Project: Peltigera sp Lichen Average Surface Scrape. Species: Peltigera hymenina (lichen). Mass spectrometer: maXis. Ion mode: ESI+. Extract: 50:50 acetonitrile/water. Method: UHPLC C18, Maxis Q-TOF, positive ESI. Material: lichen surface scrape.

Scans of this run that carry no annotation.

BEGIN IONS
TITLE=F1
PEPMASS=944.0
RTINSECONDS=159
944.0 100
944.1 20
192.1 13
684.3 13
944.3 11
208.1 11
580.7 9
879.4 9
544.0 8
END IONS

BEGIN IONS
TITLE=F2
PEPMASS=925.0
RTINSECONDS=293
922.0 100
923.0 31
790.0 12
921.7 4
567.0 4
522.8 4
248.8 3
791.0 3
404.0 3
923.2 3
76.9 3
438.6 3
277.9 3
921.8 3
END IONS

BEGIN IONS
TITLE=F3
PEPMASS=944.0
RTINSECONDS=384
944.0 100
658.3 11
786.7 11
830.2 10
798.9 10
638.9 10
733.0 8
944.1 8
688.2 8
790.2 8
706.9 7
694.5 7
927.6 7
END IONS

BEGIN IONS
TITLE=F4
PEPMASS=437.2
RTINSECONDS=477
437.2 100
352.9 10
257.0 9
252.5 9
278.0 8
324.9 8
255.5 8
316.7 8
238.1 7
325.9 7
431.6 7
321.0 7
316.3 7
388.9 7
437.1 7
272.9 7
357.1 7
388.0 7
376.0 7
377.7 6
378.1 6
411.8 6
418.2 6
129.1 6
287.7 6
232.1 6
242.7 6
373.9 6
END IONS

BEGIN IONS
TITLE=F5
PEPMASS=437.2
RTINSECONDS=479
437.2 100
195.9 11
394.9 9
404.9 8
297.4 8
348.8 7
308.1 7
437.0 7
339.7 7
246.4 6
357.4 6
293.1 6
145.5 6
258.1 6
328.2 6
212.1 6
361.4 6
415.2 6
349.1 6
371.2 6
389.1 6
188.7 5
265.4 5
435.4 5
166.7 5
189.1 5
310.1 5
378.0 5
END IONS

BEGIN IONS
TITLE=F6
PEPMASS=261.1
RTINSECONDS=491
261.1 100
259.2 9
190.9 7
58.4 6
220.5 6
205.7 6
168.8 6
218.0 6
132.0 5
62.6 5
244.1 5
120.1 5
152.2 5
221.9 5
72.5 5
81.9 5
104.1 4
127.9 4
132.0 4
147.3 4
59.2 4
END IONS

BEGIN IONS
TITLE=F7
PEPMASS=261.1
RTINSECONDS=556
261.1 100
110.1 6
170.0 6
63.5 6
150.7 6
167.0 5
59.7 5
189.1 5
236.9 5
225.4 5
189.9 5
50.1 5
79.3 5
186.1 5
200.4 5
240.8 5
101.1 4
158.0 4
261.0 4
89.6 4
188.1 4
194.0 4
209.1 4
217.1 4
259.1 4
116.6 4
109.7 4
154.1 4
END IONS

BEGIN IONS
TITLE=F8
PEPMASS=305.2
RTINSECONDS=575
305.2 100
245.9 13
253.6 9
180.9 9
203.1 9
221.4 8
237.0 8
81.2 8
264.9 8
303.1 8
85.7 7
305.1 7
142.5 7
205.2 7
207.2 7
228.2 6
186.9 6
258.2 6
279.4 6
304.9 6
174.9 6
303.3 6
239.1 6
239.2 6
264.9 6
258.1 6
263.2 6
286.1 6
END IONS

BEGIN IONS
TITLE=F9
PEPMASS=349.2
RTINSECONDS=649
349.2 100
290.0 10
243.1 9
324.5 9
309.0 8
347.1 8
349.0 8
251.2 8
331.4 8
334.2 7
200.1 7
289.2 7
346.3 7
347.3 7
268.4 7
165.1 7
214.9 7
294.6 6
249.4 6
122.8 6
240.0 6
265.0 6
313.9 6
149.1 6
254.9 6
266.2 6
276.9 6
349.1 6
END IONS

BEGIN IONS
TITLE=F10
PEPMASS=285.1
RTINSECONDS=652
285.1 100
283.1 46
285.3 29
211.1 28
150.2 23
51.9 22
150.1 22
119.7 21
63.9 20
156.9 20
67.4 19
109.9 19
267.7 19
133.1 18
112.8 18
50.2 17
265.5 17
268.2 17
69.8 17
105.4 17
217.0 17
283.2 17
126.5 16
68.6 16
170.2 16
257.9 16
84.0 15
106.1 15
END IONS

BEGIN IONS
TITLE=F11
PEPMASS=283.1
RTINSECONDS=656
283.1 100
211.1 15
53.2 9
140.1 9
45.5 9
183.9 9
86.5 8
177.1 8
195.1 8
221.9 8
278.6 8
225.1 8
95.0 8
195.1 8
203.1 8
171.4 7
125.1 7
283.2 7
158.3 7
159.0 7
275.9 7
281.2 7
94.0 7
140.5 7
190.9 7
216.5 7
277.1 7
263.5 7
END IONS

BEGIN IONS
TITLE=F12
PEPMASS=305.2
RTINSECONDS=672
305.2 100
79.1 10
162.1 10
294.4 9
228.4 9
227.0 8
152.2 8
197.0 7
122.1 7
145.0 7
237.9 7
305.1 7
168.9 7
302.2 7
122.9 7
246.0 7
217.5 7
269.0 7
167.1 6
249.1 6
303.2 6
297.1 6
END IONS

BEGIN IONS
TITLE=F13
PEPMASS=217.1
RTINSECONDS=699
217.1 100
215.3 13
214.2 9
184.5 7
109.3 6
62.2 6
128.4 6
198.1 5
110.2 5
172.6 5
170.1 5
197.1 5
205.9 5
217.1 5
105.1 5
63.5 5
45.7 4
52.7 4
212.3 4
114.8 4
159.8 4
216.9 4
172.4 4
188.9 4
70.9 4
199.1 4
54.2 4
136.9 4
END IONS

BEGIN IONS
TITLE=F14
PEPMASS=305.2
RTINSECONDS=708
305.2 100
305.3 15
256.3 15
257.3 12
101.4 9
236.1 9
53.0 8
152.2 8
74.9 8
142.4 8
227.1 8
285.0 7
187.8 7
209.2 7
219.1 7
91.8 7
156.1 6
192.9 6
269.3 6
131.1 6
264.9 6
51.2 6
287.3 6
289.2 6
303.2 5
159.3 5
49.1 5
171.1 5
END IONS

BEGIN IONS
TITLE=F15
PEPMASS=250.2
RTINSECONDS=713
250.2 100
208.9 11
73.5 8
215.1 8
188.9 7
227.0 7
205.1 7
247.1 7
248.1 7
246.0 6
87.9 6
152.0 6
61.3 6
187.0 6
248.4 6
122.1 6
168.9 6
144.5 6
249.9 6
150.9 5
222.0 5
217.2 5
93.4 5
150.1 5
225.9 5
233.1 5
248.2 5
213.4 5
END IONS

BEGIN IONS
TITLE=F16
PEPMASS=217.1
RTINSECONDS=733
217.1 100
126.1 9
66.9 8
119.1 8
135.7 8
143.9 8
65.9 7
189.6 7
151.1 6
169.0 6
148.2 6
216.7 6
45.9 6
159.0 6
214.6 6
158.2 6
151.0 5
91.3 5
END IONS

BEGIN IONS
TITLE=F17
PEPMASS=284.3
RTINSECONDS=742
284.3 100
251.0 10
172.2 9
177.1 9
189.0 9
66.9 9
220.9 9
207.9 8
262.6 8
51.8 8
102.7 8
126.7 8
168.2 8
155.6 7
168.3 7
243.1 7
265.2 7
164.9 7
176.1 7
264.8 7
214.9 7
238.1 7
64.8 7
186.1 7
208.4 7
144.0 7
173.2 7
239.1 7
END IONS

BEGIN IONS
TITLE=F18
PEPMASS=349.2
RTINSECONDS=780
349.2 100
349.2 13
347.2 12
326.4 9
174.0 9
232.9 9
244.5 9
348.8 8
195.9 8
304.1 8
315.7 8
185.5 8
347.2 8
259.2 7
349.1 7
277.2 7
279.2 7
153.4 6
159.0 6
68.2 6
267.1 6
289.0 6
178.3 6
191.0 6
339.6 6
336.3 6
289.2 6
315.9 6
END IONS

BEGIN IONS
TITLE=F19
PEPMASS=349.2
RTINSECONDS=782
349.2 100
347.1 10
296.9 7
119.1 6
185.1 6
249.9 6
284.5 6
349.1 6
326.9 6
150.1 6
347.3 6
173.1 5
283.1 5
325.2 5
278.3 5
57.0 5
307.5 5
332.9 5
347.2 5
301.7 5
310.9 5
207.9 5
282.9 5
319.8 5
326.7 5
52.1 5
231.2 5
318.1 5
END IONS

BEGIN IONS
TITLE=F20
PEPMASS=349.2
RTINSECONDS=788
349.2 100
349.0 12
349.1 8
307.3 7
349.1 7
285.9 7
247.6 7
349.2 7
328.0 6
190.9 6
250.5 6
275.0 6
337.2 6
105.1 6
123.0 6
150.1 6
285.5 6
293.0 6
304.1 6
273.0 6
338.7 6
335.1 5
306.0 5
197.0 5
251.5 5
302.9 5
345.5 5
117.1 5
END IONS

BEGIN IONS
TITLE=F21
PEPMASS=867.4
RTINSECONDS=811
453.2 100
454.2 29
455.2 12
437.2 4
456.2 3
232.1 3
336.6 3
END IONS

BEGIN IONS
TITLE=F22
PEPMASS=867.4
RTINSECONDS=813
453.2 100
454.2 29
455.2 26
227.9 5
392.0 4
456.2 4
165.3 3
END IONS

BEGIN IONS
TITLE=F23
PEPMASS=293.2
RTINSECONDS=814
293.2 100
293.2 12
291.2 10
149.0 8
160.1 8
91.1 7
250.2 7
105.3 7
186.9 7
93.1 7
293.1 7
257.2 6
240.1 6
180.1 6
208.1 6
133.1 5
227.1 5
246.1 5
293.2 5
END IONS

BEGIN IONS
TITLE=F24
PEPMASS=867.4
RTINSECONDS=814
453.2 100
454.2 36
455.2 17
456.2 6
437.2 6
675.6 4
733.6 4
357.2 4
351.0 4
221.2 4
426.4 4
62.5 3
478.2 3
159.4 3
363.7 3
409.4 3
151.3 3
418.2 3
229.3 3
436.8 3
669.4 3
276.9 3
END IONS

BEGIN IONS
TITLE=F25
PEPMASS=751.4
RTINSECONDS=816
337.2 100
437.2 34
338.2 31
339.2 13
438.2 11
523.9 10
156.0 9
679.9 8
440.2 8
131.3 7
334.6 7
428.6 7
483.4 7
120.6 7
657.7 7
730.5 7
299.1 7
340.2 7
431.5 6
83.9 6
306.0 6
289.8 6
51.2 6
669.9 6
336.3 6
692.4 6
76.3 6
340.9 6
END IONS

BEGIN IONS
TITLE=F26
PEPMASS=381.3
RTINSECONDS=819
381.3 100
171.1 14
381.2 7
358.4 6
228.4 6
381.1 6
361.9 6
164.7 5
173.1 5
216.8 5
159.1 5
294.9 5
213.1 4
272.9 4
357.8 4
379.2 4
347.3 4
371.6 4
149.1 4
311.9 4
353.4 4
341.2 4
END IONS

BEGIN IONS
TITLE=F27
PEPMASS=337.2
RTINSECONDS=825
337.2 100
335.2 41
337.3 6
239.2 6
165.2 5
72.5 4
334.0 4
131.0 4
325.0 4
293.1 4
231.0 4
305.7 4
306.2 4
73.2 4
164.7 3
199.9 3
191.6 3
82.7 3
288.9 3
240.2 3
291.9 3
335.2 3
335.4 3
216.9 3
246.9 3
154.2 3
192.0 3
268.9 3
END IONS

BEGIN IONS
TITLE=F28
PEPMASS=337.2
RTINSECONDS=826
337.2 100
335.2 30
239.2 20
335.1 11
318.5 9
167.1 8
182.8 7
176.1 7
334.6 7
335.3 7
98.1 7
321.2 7
279.2 6
115.3 6
230.8 6
272.9 6
282.0 6
212.3 6
201.5 6
238.2 6
195.0 6
234.9 6
307.5 6
320.6 6
288.3 5
317.1 5
122.1 5
170.9 5
END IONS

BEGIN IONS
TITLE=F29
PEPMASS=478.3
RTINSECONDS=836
337.3 100
338.3 15
461.4 13
216.1 8
295.2 7
234.9 7
285.6 6
251.2 6
393.6 6
175.2 5
225.9 5
274.8 5
458.3 5
240.1 5
159.0 5
446.2 5
306.3 5
323.3 5
339.3 5
462.4 5
476.3 5
225.1 5
227.1 5
291.1 5
317.2 5
135.1 5
148.7 5
220.9 5
END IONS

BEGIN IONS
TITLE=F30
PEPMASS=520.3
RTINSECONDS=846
184.1 100
520.3 39
185.1 12
55.9 10
255.1 9
403.1 9
263.6 9
128.8 8
474.5 8
143.7 8
352.2 8
45.3 8
75.2 8
119.6 8
288.4 8
125.0 7
137.1 7
201.2 7
518.3 7
344.1 7
47.7 7
END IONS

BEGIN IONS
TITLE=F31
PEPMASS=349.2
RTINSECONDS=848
349.2 100
88.8 9
313.2 8
228.9 8
349.3 7
289.0 7
111.8 7
242.4 7
207.4 7
284.1 6
277.2 6
346.4 6
174.9 6
187.0 6
213.8 6
239.0 6
102.4 6
315.5 5
329.2 5
END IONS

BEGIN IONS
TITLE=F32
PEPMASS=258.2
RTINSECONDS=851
258.2 100
240.2 51
91.0 28
97.4 27
84.3 26
137.2 26
145.1 26
57.9 25
129.2 25
240.9 25
72.8 24
150.0 24
208.0 24
164.9 24
117.0 23
49.3 23
161.9 23
121.5 22
205.3 22
247.2 22
127.0 21
185.8 21
217.9 21
233.5 21
56.1 20
137.1 20
177.9 20
179.3 20
END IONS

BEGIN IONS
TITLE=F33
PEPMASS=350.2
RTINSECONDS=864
350.2 100
281.9 24
242.3 22
166.9 22
312.3 22
231.8 19
240.2 19
251.1 17
272.9 16
249.5 16
253.9 16
215.4 16
350.3 10
END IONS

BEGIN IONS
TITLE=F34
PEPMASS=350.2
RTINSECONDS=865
350.2 100
299.6 29
236.1 28
61.3 27
350.2 26
313.1 25
67.2 25
139.6 24
281.9 24
65.1 23
267.1 22
198.4 21
280.6 21
332.3 21
348.2 21
104.8 21
330.0 21
302.0 20
311.0 20
335.2 20
350.1 19
350.3 19
END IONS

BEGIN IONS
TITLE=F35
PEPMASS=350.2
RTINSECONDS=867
350.2 100
279.9 59
328.0 50
232.9 50
236.0 49
183.1 46
221.0 46
248.9 46
158.7 43
253.9 40
316.3 40
327.4 40
335.3 38
348.2 38
143.1 36
181.3 36
333.3 36
112.7 35
END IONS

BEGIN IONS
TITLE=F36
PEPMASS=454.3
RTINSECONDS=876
313.3 100
454.3 57
393.2 27
436.3 23
314.3 15
282.3 11
111.0 9
451.3 9
427.6 9
216.1 9
452.3 9
156.0 9
201.0 9
207.2 8
283.3 8
387.3 8
409.2 8
277.5 8
139.1 8
174.6 8
230.1 8
300.3 8
351.3 7
142.0 7
394.3 7
419.5 7
438.3 7
54.4 7
END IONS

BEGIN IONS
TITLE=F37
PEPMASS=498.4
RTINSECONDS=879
236.1 100
498.4 99
480.4 17
237.1 17
481.4 14
131.1 10
90.5 9
149.9 9
221.1 9
454.9 9
162.1 8
480.3 8
329.0 8
211.5 7
439.2 7
446.3 7
145.1 7
240.7 7
478.4 7
62.0 7
337.3 7
158.1 7
348.5 7
135.1 7
157.1 7
464.3 7
496.4 7
144.1 6
END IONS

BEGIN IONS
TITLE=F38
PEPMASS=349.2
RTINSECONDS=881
349.2 100
185.1 7
288.9 6
244.9 6
196.0 5
203.1 5
285.0 5
281.2 5
291.5 5
347.2 5
86.9 5
249.2 4
146.9 4
104.8 4
329.1 4
END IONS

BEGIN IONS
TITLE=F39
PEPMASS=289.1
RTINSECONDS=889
289.2 100
233.1 35
251.1 5
67.7 4
162.6 4
99.9 4
270.2 4
289.1 4
136.1 4
55.5 3
142.6 3
146.7 3
101.0 3
77.2 3
258.6 3
270.1 3
243.1 3
249.1 3
110.4 3
123.6 3
144.0 3
131.0 3
198.0 3
204.8 3
233.1 3
184.9 3
196.5 3
234.1 3
END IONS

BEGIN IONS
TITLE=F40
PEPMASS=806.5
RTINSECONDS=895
806.5 100
599.5 11
722.3 9
804.5 9
266.2 8
578.3 8
661.8 8
277.2 7
184.1 7
262.9 7
544.8 7
705.0 7
59.3 7
517.3 7
541.2 7
546.5 7
415.0 6
632.7 6
721.4 6
743.7 6
475.8 6
556.2 6
622.4 6
603.8 6
627.5 6
707.5 6
790.5 6
778.5 6
END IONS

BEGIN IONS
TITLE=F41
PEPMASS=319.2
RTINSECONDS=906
319.2 100
301.2 21
302.2 11
198.9 9
231.6 8
251.1 8
313.4 8
319.1 8
64.0 8
316.3 8
108.7 7
250.0 7
283.7 7
294.2 7
319.0 7
92.8 7
316.1 7
190.8 7
286.0 7
207.1 7
209.8 7
272.5 7
313.2 6
210.9 6
285.8 6
316.9 6
248.9 6
201.1 6
END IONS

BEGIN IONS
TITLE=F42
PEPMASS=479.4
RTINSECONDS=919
479.4 100
461.4 18
421.4 15
423.4 9
462.4 8
321.3 8
422.4 8
366.8 6
477.3 6
466.3 5
437.1 5
464.4 5
477.4 5
479.2 5
227.2 5
355.0 4
255.9 4
308.0 4
217.1 4
476.8 4
322.3 4
342.1 4
125.1 4
425.3 4
430.2 4
463.4 4
211.0 3
223.1 3
END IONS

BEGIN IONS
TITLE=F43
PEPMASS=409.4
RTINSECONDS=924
409.4 100
163.1 29
231.2 23
259.2 22
109.1 21
191.2 20
121.1 20
123.1 19
177.2 16
175.1 15
189.2 15
218.2 14
192.2 13
217.2 13
285.3 13
272.3 11
58.8 10
137.1 10
87.0 10
152.6 10
218.7 10
159.1 10
73.7 10
179.0 10
386.6 10
210.7 9
389.2 9
346.1 9
END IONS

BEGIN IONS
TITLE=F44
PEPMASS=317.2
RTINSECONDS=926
317.2 100
315.2 31
111.0 5
293.6 5
245.2 5
171.0 5
273.1 5
300.4 5
175.0 4
285.3 4
172.2 4
186.0 4
304.0 4
69.8 4
94.4 4
212.6 4
268.4 4
279.7 4
282.4 4
135.3 4
157.1 4
273.9 4
278.2 4
315.2 4
57.7 4
83.6 4
155.0 4
178.4 4
END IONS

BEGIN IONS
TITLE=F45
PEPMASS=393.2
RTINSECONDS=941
393.2 100
393.3 28
179.2 9
222.1 9
225.2 8
249.8 8
183.1 8
269.2 8
391.2 7
210.9 7
252.1 7
393.4 7
268.2 7
98.1 6
197.1 6
290.1 6
184.1 6
211.2 6
268.3 6
131.1 6
154.7 6
182.1 6
252.2 6
390.3 6
253.1 6
304.8 6
352.2 6
355.2 6
END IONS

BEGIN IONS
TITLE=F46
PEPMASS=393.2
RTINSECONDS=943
393.2 100
393.3 81
391.3 18
268.2 13
164.6 13
95.1 12
228.1 12
350.1 12
129.3 11
305.1 11
121.0 11
211.5 11
270.6 11
183.1 10
157.1 10
187.1 10
251.2 10
294.0 10
128.2 10
281.0 10
331.3 9
183.7 9
249.2 9
336.1 9
239.2 9
254.2 9
143.1 8
202.9 8
END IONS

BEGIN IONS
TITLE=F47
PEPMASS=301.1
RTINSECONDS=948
301.1 100
105.0 8
299.1 7
59.8 7
225.2 7
129.0 7
210.0 7
245.1 7
88.9 7
225.1 7
201.2 6
108.3 6
225.0 6
283.2 6
300.9 6
149.2 6
208.9 6
162.9 6
233.9 6
218.8 6
258.2 5
132.7 5
220.3 5
239.2 5
254.2 5
299.2 4
END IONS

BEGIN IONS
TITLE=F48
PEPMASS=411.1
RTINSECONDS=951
411.1 100
191.2 10
155.3 10
371.1 9
259.3 9
409.4 9
69.6 8
234.1 8
57.0 7
137.1 7
163.1 7
243.2 7
373.2 7
409.2 7
145.1 7
317.2 7
366.3 7
375.3 7
411.3 7
149.1 6
164.1 6
206.2 6
230.2 6
159.1 6
270.8 6
127.1 6
78.3 6
118.2 6
END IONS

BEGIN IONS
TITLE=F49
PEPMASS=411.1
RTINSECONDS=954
411.1 100
409.4 13
411.4 6
112.8 5
288.5 5
148.1 5
125.1 5
283.1 5
72.5 5
317.0 5
189.2 4
85.3 4
114.5 4
242.9 4
130.1 4
143.1 4
293.5 4
371.2 4
123.1 4
149.1 4
172.9 4
183.1 4
387.6 4
87.0 4
159.1 4
364.3 4
409.3 4
121.1 4
END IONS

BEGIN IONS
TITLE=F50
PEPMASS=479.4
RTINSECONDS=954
479.4 100
461.4 55
421.4 20
462.4 16
125.1 12
365.3 11
239.2 9
225.1 9
463.4 8
423.4 8
156.0 8
105.0 7
281.1 7
321.4 7
469.3 7
342.3 6
419.3 6
241.2 6
308.1 6
345.9 6
464.4 6
475.4 6
322.3 6
424.3 6
371.8 6
410.7 6
299.3 5
320.3 5
END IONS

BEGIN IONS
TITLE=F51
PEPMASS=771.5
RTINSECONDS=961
771.5 100
763.5 11
227.0 9
619.9 9
768.4 9
226.9 8
301.1 8
413.2 8
765.7 8
533.6 7
567.9 7
685.4 7
170.0 7
184.1 7
296.1 7
569.9 7
436.1 7
455.3 7
766.4 7
337.3 6
359.1 6
488.9 6
548.1 6
566.9 6
END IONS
